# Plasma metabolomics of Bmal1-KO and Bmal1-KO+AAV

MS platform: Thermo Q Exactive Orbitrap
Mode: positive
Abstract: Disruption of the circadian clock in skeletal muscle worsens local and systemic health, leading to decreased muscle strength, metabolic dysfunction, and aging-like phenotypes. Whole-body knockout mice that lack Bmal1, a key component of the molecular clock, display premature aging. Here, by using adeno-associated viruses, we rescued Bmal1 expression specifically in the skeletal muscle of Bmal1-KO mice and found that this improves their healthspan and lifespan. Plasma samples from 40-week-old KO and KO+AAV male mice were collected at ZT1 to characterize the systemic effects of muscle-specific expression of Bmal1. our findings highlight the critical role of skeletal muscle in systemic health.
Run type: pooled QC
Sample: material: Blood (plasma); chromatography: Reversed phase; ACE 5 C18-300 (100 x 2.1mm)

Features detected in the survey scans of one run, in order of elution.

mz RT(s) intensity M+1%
160.964 4 3.3e5 -
163.965 4 2.8e5 -
70.992 4 2.6e5 -
120.015 4 2.9e5 -
116.529 4 2.1e5 -
190.977 4 1.3e5 -
105.022 4 1.2e5 -
129.979 4 1.2e5 -
80.050 4 1.2e5 -
213.184 4 1.1e5 -
185.116 4 9.9e4 -
244.190 4 2.7e5 -
125.071 4 2.6e5 -
250.177 4 2.4e5 -
205.017 4 2.3e5 -
247.166 4 1.1e5 -
213.148 4 7.6e4 -
88.076 4 2.9e5 -
108.081 4 2.3e5 -
122.096 4 2.2e5 -
128.107 4 2.1e5 -
116.107 4 2.0e5 -
152.477 4 1.7e5 -
195.993 4 3.3e5 -
162.998 4 2.8e5 -
108.023 4 2.0e5 -
168.483 4 1.6e5 -
149.988 4 1.0e5 -
116.524 4 7.6e4 -
136.075 4 7.4e4 -
122.547 4 7.4e4 -
102.536 4 2.9e5 -
91.028 4 2.6e5 -
282.909 4 2.6e5 -
95.044 4 2.6e5 -
156.975 4 2.3e5 -
241.883 4 1.9e5 -
83.536 4 1.8e5 -
276.896 4 1.8e5 -
83.038 4 1.7e5 -
